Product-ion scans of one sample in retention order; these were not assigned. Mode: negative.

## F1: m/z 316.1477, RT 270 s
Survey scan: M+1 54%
42.002  29
57.974  29
59.015  100
75.007  29
79.959  29
82.032  29
85.013  29
89.022  29
136.039  33
141.990  33
220.153  33
238.154  33
255.230  33
256.244  67

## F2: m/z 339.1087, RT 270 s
42.001  33
57.975  29
59.013  100
69.006  33
74.024  29
80.921  33
89.021  33
96.025  33
113.023  33
124.007  33
139.028  67
182.026  33
202.029  33
256.240  33

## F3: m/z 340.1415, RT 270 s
42.000  33
59.014  33
61.987  67
89.024  33
96.025  33
97.020  33
119.035  33
124.006  33
128.035  100
139.026  100
148.063  33
155.997  33
160.058  33
166.980  33

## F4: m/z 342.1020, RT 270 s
60.016  29
61.989  100
77.010  33
83.016  29
85.028  29
88.040  67
90.025  29
96.022  29
122.974  33
139.021  67
142.067  33
143.032  33
150.042  67
282.089  33

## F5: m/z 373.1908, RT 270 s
59.016  67
61.987  67
79.959  67
91.021  33
122.969  33
124.009  100
128.033  67
146.049  33
152.003  67
154.060  33
183.112  33
187.107  33
192.054  33
205.052  33

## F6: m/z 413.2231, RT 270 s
59.014  100
61.019  29
61.992  33
72.990  29
114.061  33
124.004  33
128.035  33
164.003  33
173.098  33
191.017  33
192.035  33
225.098  33
269.086  33
326.191  33

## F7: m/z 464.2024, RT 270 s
78.986  43
79.963  43
94.981  43
116.073  43
124.004  100
128.032  43
136.035  43
139.018  43
150.017  43
152.996  43
182.036  50
243.095  50
434.152  50
442.295  100

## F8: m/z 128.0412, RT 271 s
42.000  100
43.021  86
45.003  86
65.997  86
86.030  86
128.040  86

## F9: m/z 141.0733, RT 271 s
59.014  100
79.958  8

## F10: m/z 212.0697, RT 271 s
43.018  43
64.976  43
76.969  43
78.919  43
80.049  43
80.965  100
88.035  43
106.976  50
124.006  100
130.086  43
138.019  43
140.997  43
146.110  43
210.043  43

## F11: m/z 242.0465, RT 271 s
57.974  4
61.987  100
69.008  4
71.046  4
74.025  4
79.955  4
80.964  8
83.048  4
84.022  4
85.067  4
87.007  4
90.016  4
95.975  4
212.056  4

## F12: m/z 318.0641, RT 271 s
61.988  100
70.031  43
73.040  43
79.953  43
87.007  43
110.060  50
154.039  50
160.019  50
161.005  50
182.017  50
186.124  50
226.001  50
230.114  50
261.217  50

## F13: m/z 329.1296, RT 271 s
46.976  50
57.981  43
82.031  43
83.053  50
87.003  43
92.993  43
95.005  43
96.020  43
101.071  100
134.046  50
139.023  50
140.074  50
162.066  50
182.032  50

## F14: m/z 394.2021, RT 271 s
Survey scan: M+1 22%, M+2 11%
59.012  4
61.986  4
74.022  4
79.956  5
84.019  4
87.008  4
96.020  4
122.980  5
129.104  10
136.039  5
173.095  100
206.011  5
252.028  10
294.033  10

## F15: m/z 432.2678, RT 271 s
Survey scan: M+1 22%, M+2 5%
61.988  100

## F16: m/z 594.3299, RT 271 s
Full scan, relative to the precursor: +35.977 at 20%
59.013  100
98.023  21
114.025  21
122.974  50
126.004  21
141.064  21
158.116  25
179.994  21
182.026  25
312.148  25
319.066  25
391.185  50
411.211  50
543.235  25

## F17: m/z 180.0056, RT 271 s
42.000  29
59.015  67
60.020  33
64.969  29
65.997  29
72.016  33
79.960  67
80.965  100
92.050  33
94.035  29
106.983  67
121.992  29
122.986  29
135.032  33

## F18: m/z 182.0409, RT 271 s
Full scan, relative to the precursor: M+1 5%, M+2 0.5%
41.999  100
69.010  19
96.019  5
112.014  6

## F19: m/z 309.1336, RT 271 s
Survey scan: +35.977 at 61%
59.014  50
61.988  100
79.954  43
80.962  100
93.047  43
96.025  43
101.060  43
121.992  43
124.006  100
125.998  43
127.043  50
161.089  50
179.111  100
207.045  50

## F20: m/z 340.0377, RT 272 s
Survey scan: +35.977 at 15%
42.001  16
44.013  7
61.989  16
96.020  23
124.004  16
128.032  8
139.025  100
140.031  8
166.973  8
182.034  31
182.981  8
199.985  16
262.966  8
279.988  8

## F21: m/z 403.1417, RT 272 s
61.989  11
69.010  5
96.020  18
139.025  84
182.032  100

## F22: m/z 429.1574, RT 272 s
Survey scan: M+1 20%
59.015  9
61.988  100
71.016  3
83.012  9
99.004  6
101.026  3
115.043  9
119.038  6
122.977  3
139.023  6
182.041  9
333.231  6
351.244  12
369.252  6

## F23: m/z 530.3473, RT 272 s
61.992  100
111.018  15
124.006  15
127.097  15
160.058  15
163.023  17
182.032  34
188.100  15
198.008  15
200.050  15
217.099  15
221.061  15
223.156  15
309.168  34

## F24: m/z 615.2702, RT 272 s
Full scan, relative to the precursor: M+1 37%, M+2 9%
96.026  10
96.985  4
98.955  4
111.036  4
122.017  4
122.981  4
139.030  20
145.050  4
182.030  100
374.991  10
473.015  5
530.180  5
535.119  5
552.322  5

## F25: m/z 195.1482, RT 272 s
75.016  100
82.041  100
96.955  100
106.989  100
123.028  100
124.006  100
131.084  100
151.977  100
154.006  100
159.895  100
168.022  100
176.887  100

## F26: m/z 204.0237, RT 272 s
42.002  100
45.991  43
59.015  100
60.014  43
61.988  43
66.037  43
67.031  43
69.010  43
72.993  43
81.033  43
83.057  43
97.052  43
99.958  43
111.036  43

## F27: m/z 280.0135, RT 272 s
42.002  33
58.029  33
59.016  100
61.989  100
89.024  67
96.022  33
99.005  33
100.041  100
101.028  33
119.040  67
122.974  67
139.028  67
182.030  67
223.028  67

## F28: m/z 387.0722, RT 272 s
59.014  67
69.005  33
72.997  29
79.955  33
87.060  29
96.022  29
110.027  29
111.027  29
121.061  29
121.975  29
132.070  29
139.028  100
166.024  33
182.034  100

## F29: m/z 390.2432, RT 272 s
61.991  100
80.971  21
109.037  21
115.040  21
122.971  21
125.014  21
128.036  21
130.085  21
140.076  21
140.985  21
146.046  21
169.009  25
182.038  25
327.187  50

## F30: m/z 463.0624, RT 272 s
80.964  43
122.978  100
124.003  43
125.036  43
137.037  43
139.018  50
167.080  43
182.024  100
183.061  43
195.079  43
202.989  43
217.037  100
279.992  100
283.015  50

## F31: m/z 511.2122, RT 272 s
59.016  7
61.990  14
82.029  3
139.020  3
140.987  3
144.032  7
345.061  3
421.205  3
451.322  100

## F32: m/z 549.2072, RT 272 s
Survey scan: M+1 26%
59.016  4
61.989  4
96.026  4
96.978  4
115.997  4
139.026  22
140.952  4
167.995  4
179.005  4
182.034  100
187.947  4
200.068  4
451.343  9
519.273  4

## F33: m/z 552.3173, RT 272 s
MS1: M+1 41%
42.001  5
96.020  5
119.977  5
139.028  16
140.026  5
144.033  5
152.993  5
154.072  5
157.066  5
169.060  5
182.034  100
478.191  5
492.198  5
508.198  5

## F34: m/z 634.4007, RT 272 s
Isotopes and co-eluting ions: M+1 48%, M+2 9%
96.019  5
139.031  10
182.032  100

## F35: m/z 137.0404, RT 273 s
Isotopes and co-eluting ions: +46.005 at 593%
59.015  17
65.027  20
66.035  40
76.972  100
81.034  17
93.049  40
94.984  20

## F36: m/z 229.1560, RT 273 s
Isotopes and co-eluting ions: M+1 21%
57.032  29
58.030  29
59.014  29
71.017  29
81.959  29
88.041  29
96.956  29
100.041  33
109.063  29
118.018  29
137.981  29
139.058  29
167.145  100
211.130  100

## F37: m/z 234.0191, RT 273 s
42.002  86
59.014  86
80.962  100
83.015  86
116.067  86
126.019  100
137.034  86
145.039  86
147.049  86
154.077  86
155.946  100
162.022  86
167.144  86
190.059  86

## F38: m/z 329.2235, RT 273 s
42.001  100
59.016  50
61.989  50
69.011  43
73.043  50
74.028  43
83.056  43
96.020  50
116.069  100
139.031  100
161.054  50
182.026  50
226.121  50
269.245  50

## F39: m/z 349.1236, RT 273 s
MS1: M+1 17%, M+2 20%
61.990  67
87.009  33
122.980  67
128.037  100
139.017  33
149.076  33
165.081  33
166.077  33
183.074  33
188.034  33
193.062  33
242.036  33
257.050  33
329.196  33

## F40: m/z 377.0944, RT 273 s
59.016  50
61.989  100
72.993  43
78.922  43
89.025  43
94.979  43
96.955  50
98.030  43
101.031  43
110.063  43
124.006  100
127.005  50
139.030  50
151.004  50

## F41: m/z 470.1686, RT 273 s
45.006  5
61.994  5
69.007  5
73.034  5
128.033  5
144.025  5
182.030  11
203.013  100
221.059  5
247.022  5
265.049  5
314.150  5
351.207  5
401.171  5

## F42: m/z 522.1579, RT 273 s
69.007  4
96.020  13
113.003  4
116.963  4
122.977  4
132.023  4
135.962  4
139.028  13
154.991  4
182.028  100
183.076  8
406.236  8
407.223  4
459.208  4

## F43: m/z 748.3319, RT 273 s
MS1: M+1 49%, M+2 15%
61.990  10
123.989  3
129.047  3
139.026  3
166.066  3
182.028  3
200.048  100
503.240  37
507.236  10
529.222  7
547.228  40
549.258  7
704.298  48
745.981  7

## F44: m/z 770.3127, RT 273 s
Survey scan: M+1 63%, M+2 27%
122.079  5
129.051  5
166.021  5
168.039  5
200.052  11
503.243  17
547.241  17
549.252  6
569.207  6
590.017  6
704.294  11
730.270  6
748.289  100
752.235  6

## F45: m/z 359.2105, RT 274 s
41.996  21
59.016  75
61.990  50
73.043  25
79.958  21
83.056  21
88.037  25
137.983  25
144.081  25
152.073  25
173.010  50
201.023  50
217.010  100
315.135  25

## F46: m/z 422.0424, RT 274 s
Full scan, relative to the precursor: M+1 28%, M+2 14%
69.015  21
80.914  21
83.017  21
96.019  50
124.001  25
139.025  100
144.065  25
182.030  75
199.989  25
237.006  25
297.010  25
315.164  25
359.227  25
422.042  25

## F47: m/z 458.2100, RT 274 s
61.987  50
73.029  43
74.028  43
89.025  43
97.020  43
111.005  43
122.967  43
124.028  50
127.034  50
182.002  50
183.076  100
376.056  50
414.243  50
422.183  50

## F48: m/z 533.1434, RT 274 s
61.989  25
75.007  21
78.919  21
80.916  100
87.008  21
96.961  25
124.004  21
128.030  21
182.030  25
217.004  25
367.219  25
374.972  25
441.202  25
489.275  25

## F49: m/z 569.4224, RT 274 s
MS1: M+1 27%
44.997  29
61.990  33
115.996  29
116.930  33
118.086  29
125.044  29
136.034  29
139.023  29
141.022  29
182.030  100
185.059  29
533.112  67
539.292  67
551.223  33

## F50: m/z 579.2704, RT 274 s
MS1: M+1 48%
61.988  17
96.956  17
122.972  40
124.012  40
124.984  17
126.904  100
137.088  17
139.023  17
166.068  17
167.051  17
171.014  17
182.034  60
223.019  20
428.979  20

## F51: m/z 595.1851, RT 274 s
59.017  100
122.978  86
139.030  86
156.002  86
158.112  86
176.038  86
182.026  86
217.000  86
228.061  100
232.086  86
259.082  86
278.952  86
283.164  86
579.330  100

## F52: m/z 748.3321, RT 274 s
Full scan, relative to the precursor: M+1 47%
61.990  5
182.034  5
200.044  100
503.243  23
507.242  7
547.235  39
549.239  7
704.294  18
730.285  5
745.958  5

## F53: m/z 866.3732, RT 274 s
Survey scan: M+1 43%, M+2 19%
126.020  6
139.025  7
182.026  100
200.044  13
251.041  6
306.087  6
503.237  20
507.239  7
547.228  13
549.196  7
745.885  7
746.273  7
748.297  79
806.261  13

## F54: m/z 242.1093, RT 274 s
45.994  8
57.976  11
59.015  4
61.988  100
68.015  3
69.033  3
81.953  4
107.068  4
124.011  19
125.998  4
137.989  4
139.035  19
152.005  4
168.015  4

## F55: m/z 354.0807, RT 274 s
61.991  50
79.956  43
91.022  43
96.960  43
98.023  43
99.011  43
100.043  43
102.019  43
115.025  43
115.925  43
126.019  43
180.030  50
192.058  50
310.073  100

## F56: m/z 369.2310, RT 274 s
59.013  100
61.992  50
71.018  100
79.958  43
85.035  43
88.045  43
101.028  50
115.071  50
145.052  50
183.143  50
205.074  50
227.139  50
333.239  100
354.052  50

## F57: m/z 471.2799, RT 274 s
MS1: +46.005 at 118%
61.996  50
71.013  43
85.998  43
88.041  43
109.063  43
114.019  50
139.021  50
182.038  100
183.025  50
203.017  100
204.009  50
206.088  50
328.979  50
454.231  50

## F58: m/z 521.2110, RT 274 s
61.990  100
115.035  50
122.975  100
124.012  50
139.031  50
182.040  50
183.084  100
313.152  50
347.113  50
356.231  50
405.271  50
458.227  50
461.279  50
477.273  50

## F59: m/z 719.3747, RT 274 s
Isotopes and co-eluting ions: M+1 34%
78.959  14
79.956  4
115.022  4
122.977  4
124.006  4
126.899  4
129.977  4
171.003  100
204.091  9
288.102  5
332.132  5
391.165  23
518.115  5
653.340  5

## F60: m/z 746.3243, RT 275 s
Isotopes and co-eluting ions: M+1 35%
61.988  100
124.020  4
141.109  4
145.044  4
171.004  4
182.024  5
204.085  5
268.071  4
291.201  4
294.108  4
332.129  10
391.179  10
683.269  5
719.332  10

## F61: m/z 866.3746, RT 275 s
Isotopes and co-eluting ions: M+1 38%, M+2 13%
96.019  10
139.018  12
182.032  100
259.043  10
291.192  10
299.991  10
332.142  10
391.177  12
554.080  12
683.292  12
690.341  12
704.137  12
746.280  37
866.378  24

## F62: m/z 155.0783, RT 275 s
59.015  100

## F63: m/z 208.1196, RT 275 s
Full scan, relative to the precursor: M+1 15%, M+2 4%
46.996  29
59.012  67
61.019  29
61.989  29
67.022  29
79.958  100
84.049  29
92.054  29
95.056  29
102.057  29
112.037  29
122.975  29
124.011  100
126.019  29

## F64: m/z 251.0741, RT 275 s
40.010  43
59.018  50
61.989  50
67.032  50
81.033  50
83.993  50
85.032  100
94.975  50
96.045  43
101.029  43
108.037  43
110.027  43
124.014  50
127.033  50

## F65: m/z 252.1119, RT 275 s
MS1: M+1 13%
61.988  10
63.966  10
66.037  10
67.031  12
72.013  10
79.959  24
81.952  10
87.014  10
95.027  100
98.004  10
124.009  35
126.027  12
180.116  24
208.108  12

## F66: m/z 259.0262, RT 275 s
45.002  43
59.011  43
74.031  43
76.970  43
78.921  50
79.956  43
85.033  50
96.963  100
116.947  50
130.053  50
138.972  50
199.026  50
199.177  100
213.152  100

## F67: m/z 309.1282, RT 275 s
59.013  100
61.990  67
71.050  33
87.058  67
124.011  33
126.000  100
146.085  100
151.023  67
151.993  33
161.107  33
162.097  33
189.039  33
217.115  67
220.992  33

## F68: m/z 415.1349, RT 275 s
61.988  21
73.027  21
87.096  21
98.021  21
113.033  25
117.073  21
124.014  25
194.053  50
293.077  25
295.085  25
321.085  25
339.091  100
371.204  25
372.169  25

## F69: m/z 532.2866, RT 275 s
61.990  67
78.918  67
124.011  100
156.035  29
168.029  29
170.054  29
179.050  29
182.030  33
193.074  33
297.176  33
311.165  67
440.225  33
470.207  33
488.246  33

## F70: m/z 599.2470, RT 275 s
87.004  86
124.014  100
147.029  86
152.994  86
180.005  86
182.013  86
240.105  86
272.096  86
273.005  86
304.143  86
310.670  86
355.163  100
555.199  100
597.416  100

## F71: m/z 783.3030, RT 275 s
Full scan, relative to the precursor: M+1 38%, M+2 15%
174.009  21
309.030  21
328.966  21
343.960  21
357.187  21
371.960  21
408.051  21
419.672  21
427.190  21
437.064  21
437.940  21
442.936  21
599.314  100
780.826  50

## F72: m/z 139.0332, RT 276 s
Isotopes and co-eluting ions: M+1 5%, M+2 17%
42.002  50
43.005  43
57.978  43
59.012  100
67.030  43
68.015  50
68.996  50
76.971  100
78.968  43
79.959  43
96.953  50

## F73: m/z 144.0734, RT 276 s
41.998  100
44.016  4
52.017  4
54.038  5
58.029  4
59.016  5
61.991  4
70.029  4
72.045  4
76.969  4
81.033  10
82.032  15
83.053  10
99.925  20

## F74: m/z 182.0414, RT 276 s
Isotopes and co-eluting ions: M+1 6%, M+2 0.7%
41.999  100
69.010  17
96.019  7
111.030  6
112.015  4

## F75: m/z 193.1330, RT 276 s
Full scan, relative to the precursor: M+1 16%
41.997  33
44.998  100
59.011  33
71.019  29
75.008  29
76.970  29
83.012  29
85.055  29
96.019  33
107.059  29
111.033  29
112.011  33
137.969  29
139.021  29

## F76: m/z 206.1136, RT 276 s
41.999  4
59.014  100
61.987  4
64.018  3
64.970  3
75.007  3
79.958  44
80.967  4
102.051  4
107.921  3
119.933  3
124.007  62
127.086  3
136.004  3

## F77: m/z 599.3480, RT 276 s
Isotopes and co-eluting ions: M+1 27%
61.989  43
88.040  43
124.003  100
126.003  43
130.083  43
151.986  43
167.052  43
173.067  43
181.996  43
182.102  43
195.041  43
248.110  43
266.107  43
474.207  50

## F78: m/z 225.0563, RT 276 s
57.982  33
59.018  100
81.036  33
83.051  67
110.984  33
112.015  100
127.040  33
139.020  100
148.998  33
165.042  33
221.925  33
222.153  33
222.778  67
223.212  67

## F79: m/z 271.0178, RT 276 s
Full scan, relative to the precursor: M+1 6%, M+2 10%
79.956  17
124.010  100

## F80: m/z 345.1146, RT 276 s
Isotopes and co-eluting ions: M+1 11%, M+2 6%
79.956  7
124.007  100

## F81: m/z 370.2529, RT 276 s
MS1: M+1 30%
73.033  4
79.956  8
80.974  4
83.053  4
84.052  4
88.044  4
96.024  4
100.040  4
124.009  100
125.077  4
224.181  4
243.172  12
308.215  4
353.187  4

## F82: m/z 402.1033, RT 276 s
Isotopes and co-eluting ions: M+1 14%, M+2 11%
59.013  5
61.989  6
72.971  5
79.959  12
96.013  5
104.046  5
114.015  5
124.006  100
125.014  5
126.004  6
136.006  5
142.045  6
243.161  6
370.227  12

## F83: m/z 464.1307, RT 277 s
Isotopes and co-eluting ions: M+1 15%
79.956  12
124.009  100
274.114  4
281.155  4
339.163  4
342.244  4
392.141  4
402.102  4
420.262  4

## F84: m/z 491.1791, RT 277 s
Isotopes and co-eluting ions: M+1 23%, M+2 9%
45.997  5
59.012  5
69.003  5
79.958  12
100.932  5
119.980  12
121.970  5
124.004  100
128.920  5
131.053  5
166.017  5
200.979  5
203.103  5
456.213  18

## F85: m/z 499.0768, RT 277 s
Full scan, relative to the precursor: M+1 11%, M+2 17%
124.007  100
249.020  50

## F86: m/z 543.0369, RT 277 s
59.015  10
61.987  4
75.994  4
79.955  10
124.004  100
126.041  4
126.984  4
249.014  60
271.010  35
291.035  5
396.011  15
416.158  10
418.164  10
499.206  5

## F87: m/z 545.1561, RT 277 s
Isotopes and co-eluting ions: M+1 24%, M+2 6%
59.018  6
124.009  21
125.036  100
145.094  6
195.012  14
271.003  7
273.000  14
293.046  14
321.046  14
376.115  7
397.999  14
419.081  44
419.974  7
420.147  7

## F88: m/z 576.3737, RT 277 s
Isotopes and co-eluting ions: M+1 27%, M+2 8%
124.006  100

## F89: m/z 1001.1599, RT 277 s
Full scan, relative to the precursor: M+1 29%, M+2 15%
79.954  5
124.006  56
249.022  10
251.020  5
499.052  24
501.051  14
576.232  5
624.072  34
625.073  10
626.061  99
749.088  32
750.088  14
751.074  100
876.112  24

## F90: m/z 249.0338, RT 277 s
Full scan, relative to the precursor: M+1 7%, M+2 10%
79.959  15
124.009  100

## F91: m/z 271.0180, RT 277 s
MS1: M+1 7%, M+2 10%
79.958  10
124.007  100

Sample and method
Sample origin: Haliotis discus hannai
Acquired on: ABI Sciex 5600 TripleTOF
Sample: method: negative ion mode, HILIC; treatment: 31 °C acute heat for 3 hours; material: hepatopancreas; acclimation: 30 °C for 62 days; heat exposure: group H exposure to 31°C for 3hours; chromatography: HILIC; Acquity UPLC BEH Amide (100 x 2.1mm, 1.7µm)
Study: Metabolomics Adaptation of Juvenile Pacific Abalone Haliotis discus hannai to Heat Stress
